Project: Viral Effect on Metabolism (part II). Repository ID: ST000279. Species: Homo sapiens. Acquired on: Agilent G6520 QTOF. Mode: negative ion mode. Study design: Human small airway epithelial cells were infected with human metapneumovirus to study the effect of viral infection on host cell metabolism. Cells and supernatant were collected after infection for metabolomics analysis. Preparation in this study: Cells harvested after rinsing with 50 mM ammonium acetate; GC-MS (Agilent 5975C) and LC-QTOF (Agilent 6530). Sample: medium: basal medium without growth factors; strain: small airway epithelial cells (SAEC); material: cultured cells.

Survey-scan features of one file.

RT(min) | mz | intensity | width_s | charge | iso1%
27.08 | 460.308 | 2.2e3 | 9 | - | -
27.08 | 603.347 | 1.7e3 | 63 | - | -
27.08 | 278.153 | 1.5e3 | 21 | - | -
27.08 | 269.246 | 1.4e3 | 15 | - | -
27.08 | 478.304 | 1.2e3 | 7 | - | -
27.08 | 254.071 | 1.2e3 | 58 | - | -
27.09 | 325.187 | 2.5e3 | 11 | - | -
27.09 | 311.170 | 2.2e3 | 14 | - | -
27.09 | 490.301 | 1.8e3 | 21 | - | -
27.09 | 474.274 | 1.5e3 | 9 | - | -
27.09 | 580.965 | 1.4e3 | 20 | - | -
27.11 | 635.363 | 2.0e3 | 51 | 1 | 57
27.11 | 757.432 | 1.4e3 | 52 | - | -
27.11 | 428.266 | 1.2e3 | 22 | - | -
27.11 | 537.324 | 1.2e3 | 8 | - | -
27.13 | 291.102 | 2.7e3 | 269 | - | -
27.13 | 460.302 | 2.2e3 | 12 | - | -
27.14 | 253.218 | 2.0e3 | 47 | - | -
27.14 | 337.233 | 1.7e3 | 79 | - | -
27.14 | 339.201 | 1.3e3 | 7 | - | -
27.16 | 457.286 | 1.7e3 | 36 | - | -
27.16 | 361.188 | 1.5e3 | 14 | - | -
27.16 | 491.288 | 1.2e3 | 29 | - | -
27.16 | 278.155 | 1.2e3 | 80 | - | -
27.18 | 286.048 | 2.3e3 | 197 | - | -
27.18 | 462.285 | 1.8e3 | 32 | - | -
27.18 | 369.103 | 1.8e3 | 143 | - | -
27.18 | 211.066 | 1.6e3 | 32 | - | -
27.18 | 485.265 | 1.3e3 | 11 | - | -
27.18 | 217.103 | 1.2e3 | 90 | - | -
27.19 | 488.285 | 1.4e3 | 17 | - | -
27.19 | 397.140 | 1.2e3 | 50 | - | -
27.21 | 287.223 | 1.6e3 | 7 | - | -
27.23 | 471.271 | 1.6e3 | 31 | - | -
27.23 | 287.101 | 1.1e3 | 48 | - | -
27.24 | 318.149 | 2.0e3 | 276 | - | -
27.24 | 235.111 | 1.5e3 | 40 | - | -
27.24 | 194.979 | 1.4e3 | 9 | - | -
27.26 | 334.145 | 2.0e3 | 95 | - | -
27.26 | 210.917 | 1.7e3 | 21 | - | -
27.26 | 517.287 | 1.5e3 | 19 | - | -
27.26 | 350.111 | 1.3e3 | 97 | - | -
27.26 | 321.203 | 1.3e3 | 7 | - | -
27.26 | 431.270 | 1.2e3 | 4 | - | -
27.28 | 470.257 | 1.8e3 | 58 | - | -
27.28 | 266.153 | 1.7e3 | 39 | - | -
27.28 | 430.249 | 1.3e3 | 31 | - | -
27.29 | 196.996 | 3.9e3 | 148 | - | -
27.29 | 307.013 | 1.7e3 | 66 | - | -
27.29 | 445.278 | 1.6e3 | 13 | - | -
27.31 | 220.066 | 2.7e3 | 437 | - | -
27.31 | 237.092 | 1.3e3 | 14 | - | -
27.31 | 297.207 | 1.2e3 | 5 | - | -
27.31 | 428.264 | 1.2e3 | 10 | - | -
27.33 | 584.335 | 1.3e3 | 18 | - | -
27.33 | 529.280 | 1.2e3 | 13 | - | -
27.34 | 263.103 | 1.7e3 | 14 | - | -
27.36 | 352.092 | 1.2e3 | 36 | - | -
27.38 | 120.034 | 3.0e3 | 8 | - | -
27.38 | 406.246 | 1.4e3 | 40 | - | -
27.38 | 234.925 | 1.3e3 | 33 | - | -
27.38 | 423.094 | 1.2e3 | 23 | - | -
27.39 | 448.266 | 2.7e3 | 163 | - | -
27.41 | 489.289 | 2.0e3 | 13 | - | -
27.41 | 404.233 | 2.0e3 | 120 | - | -
27.41 | 341.029 | 1.4e3 | 66 | - | -
27.41 | 566.310 | 1.4e3 | 28 | - | -
27.43 | 345.001 | 2.4e3 | 21 | - | -
27.43 | 490.307 | 1.4e3 | 11 | - | -
27.44 | 487.282 | 1.8e3 | 58 | - | -
27.44 | 234.052 | 1.2e3 | 35 | - | -
27.46 | 471.268 | 1.3e3 | 5 | - | -
27.46 | 624.395 | 1.2e3 | 7 | - | -
27.48 | 446.274 | 1.7e3 | 51 | - | -
27.48 | 377.190 | 1.3e3 | 30 | - | -
27.48 | 208.938 | 1.3e3 | 25 | - | -
27.49 | 254.074 | 1.2e3 | 24 | - | -
27.51 | 194.982 | 1.2e3 | 11 | - | -
27.53 | 171.103 | 1.6e3 | 122 | - | -
27.53 | 277.059 | 1.3e3 | 44 | - | -
27.54 | 445.283 | 1.6e3 | 30 | - | -
27.54 | 334.147 | 1.5e3 | 25 | - | -
27.56 | 463.293 | 2.6e3 | 36 | - | -
27.56 | 262.076 | 2.5e3 | 191 | - | -
27.56 | 210.921 | 1.6e3 | 20 | - | -
27.58 | 388.133 | 1.3e3 | 32 | - | -
27.59 | 225.076 | 2.0e3 | 49 | - | -
27.61 | 345.089 | 2.4e3 | 196 | - | -
27.63 | 423.094 | 1.2e3 | 14 | - | -
27.64 | 180.994 | 2.3e3 | 57 | - | -
27.71 | 210.918 | 1.6e3 | 30 | - | -
27.71 | 263.105 | 1.5e3 | 16 | - | -
27.71 | 211.067 | 1.4e3 | 8 | - | -
27.73 | 365.235 | 1.9e3 | 15 | - | -
27.76 | 195.039 | 1.5e3 | 7 | - | -
27.76 | 134.973 | 1.4e3 | 11 | - | -
27.76 | 176.933 | 1.2e3 | 25 | - | -
27.78 | 489.296 | 1.6e3 | 12 | - | -
27.81 | 286.913 | 1.4e3 | 51 | - | -
27.81 | 356.995 | 1.2e3 | 105 | - | -
27.81 | 462.280 | 1.2e3 | 28 | - | -
27.83 | 476.327 | 2.3e3 | 48 | - | -
27.83 | 194.980 | 1.2e3 | 35 | - | -
27.86 | 194.058 | 1.4e3 | 84 | - | -
27.88 | 460.298 | 1.4e3 | 21 | - | -
27.89 | 307.015 | 1.8e3 | 9 | - | -
27.91 | 225.079 | 2.5e3 | 23 | - | -
27.93 | 195.036 | 1.7e3 | 70 | - | -
27.93 | 297.029 | 1.2e3 | 31 | - | -
27.93 | 430.249 | 1.2e3 | 68 | - | -
27.94 | 234.923 | 1.3e3 | 7 | - | -
27.96 | 489.301 | 1.4e3 | 6 | - | -
27.98 | 191.021 | 2.7e3 | 135 | - | -
27.99 | 326.022 | 1.2e3 | 37 | - | -
28.01 | 565.323 | 1.6e3 | 7 | - | -
28.01 | 347.086 | 1.3e3 | 26 | - | -
28.01 | 420.249 | 1.2e3 | 18 | - | -
28.03 | 293.176 | 2.1e3 | 7 | - | -
28.03 | 463.289 | 2.1e3 | 27 | - | -
28.03 | 347.211 | 1.6e3 | 38 | - | -
28.03 | 195.039 | 1.5e3 | 14 | - | -
28.03 | 269.044 | 1.1e3 | 19 | - | -
28.04 | 261.126 | 1.9e3 | 118 | - | -
28.08 | 391.243 | 1.8e3 | 49 | - | -
28.08 | 117.000 | 1.7e3 | 325 | - | -
28.09 | 132.998 | 2.6e3 | 335 | - | -
28.09 | 418.251 | 1.8e3 | 96 | - | -
28.09 | 377.187 | 1.2e3 | 8 | - | -
28.09 | 287.100 | 1.1e3 | 25 | - | -
28.11 | 307.013 | 2.3e3 | 100 | - | -
28.14 | 344.997 | 2.4e3 | 15 | - | -
28.14 | 253.216 | 1.6e3 | 7 | - | -
28.14 | 286.913 | 1.5e3 | 38 | - | -
28.16 | 446.271 | 1.6e3 | 12 | - | -
28.16 | 417.263 | 1.6e3 | 10 | - | -
28.16 | 310.905 | 1.3e3 | 13 | - | -
28.19 | 262.074 | 2.2e3 | 13 | - | -
28.21 | 417.268 | 1.5e3 | 17 | - | -
28.21 | 446.277 | 1.2e3 | 17 | - | -
28.23 | 445.281 | 1.2e3 | 10 | - | -
28.24 | 263.043 | 2.3e3 | 32 | - | -
28.24 | 195.035 | 1.6e3 | 10 | - | -
28.26 | 145.034 | 1.4e3 | 70 | - | -
28.29 | 237.092 | 2.3e3 | 87 | - | -
28.29 | 383.121 | 1.9e3 | 161 | - | -
28.29 | 336.898 | 1.6e3 | 63 | - | -
28.29 | 234.049 | 1.3e3 | 41 | - | -
28.29 | 462.280 | 1.3e3 | 7 | - | -
28.38 | 345.001 | 2.1e3 | 17 | - | -
28.38 | 276.052 | 1.4e3 | 24 | - | -
28.39 | 365.238 | 1.7e3 | 46 | - | -
28.39 | 341.029 | 1.6e3 | 79 | - | -
28.39 | 417.262 | 1.2e3 | 10 | - | -
28.39 | 287.103 | 1.1e3 | 13 | - | -
28.41 | 234.051 | 1.2e3 | 12 | - | -
28.43 | 235.048 | 1.2e3 | 7 | - | -
28.44 | 475.296 | 1.5e3 | 7 | - | -
28.46 | 565.328 | 1.3e3 | 32 | - | -
28.46 | 234.924 | 1.2e3 | 33 | - | -
28.48 | 316.064 | 1.4e3 | 164 | - | -
28.49 | 263.103 | 1.5e3 | 34 | - | -
28.49 | 195.040 | 1.4e3 | 5 | - | -
28.51 | 248.051 | 1.5e3 | 5 | - | -
28.53 | 255.025 | 2.4e3 | 81 | - | -
28.53 | 225.077 | 2.2e3 | 8 | - | -
28.56 | 352.038 | 1.8e3 | 87 | - | -
28.56 | 334.144 | 1.6e3 | 92 | - | -
28.58 | 388.133 | 1.3e3 | 170 | - | -
28.59 | 487.287 | 1.1e3 | 14 | - | -
28.61 | 286.912 | 1.5e3 | 129 | - | -
28.61 | 423.092 | 1.4e3 | 5 | - | -
28.66 | 397.136 | 1.6e3 | 72 | - | -
28.66 | 194.984 | 1.2e3 | 25 | - | -
28.68 | 475.300 | 2.1e3 | 127 | - | -
28.68 | 134.974 | 1.4e3 | 80 | - | -
28.68 | 476.320 | 1.3e3 | 38 | - | -
28.69 | 366.054 | 1.3e3 | 49 | - | -
28.69 | 350.110 | 1.2e3 | 45 | - | -
28.69 | 404.231 | 1.2e3 | 129 | - | -
28.71 | 310.904 | 1.4e3 | 12 | - | -
28.71 | 235.046 | 1.4e3 | 12 | - | -
28.73 | 420.245 | 1.1e3 | 16 | - | -
28.74 | 365.243 | 1.3e3 | 26 | - | -
28.74 | 276.048 | 1.3e3 | 11 | - | -
28.74 | 377.185 | 1.2e3 | 4 | - | -
28.76 | 248.055 | 1.7e3 | 9 | - | -
28.78 | 327.016 | 2.5e3 | 87 | - | -
28.78 | 459.308 | 2.0e3 | 92 | - | -
28.78 | 372.109 | 1.3e3 | 36 | - | -
28.78 | 178.985 | 1.3e3 | 31 | - | -
28.78 | 462.277 | 1.3e3 | 22 | - | -
28.78 | 194.057 | 1.2e3 | 20 | - | -
28.81 | 352.091 | 1.4e3 | 54 | - | -
28.84 | 254.021 | 1.6e3 | 28 | - | -
28.88 | 391.240 | 1.5e3 | 17 | - | -
28.89 | 263.105 | 1.4e3 | 14 | - | -
28.89 | 132.013 | 1.3e3 | 37 | - | -
28.91 | 462.284 | 1.2e3 | 10 | - | -
28.96 | 390.252 | 2.2e3 | 68 | - | -
28.98 | 347.211 | 1.4e3 | 21 | - | -
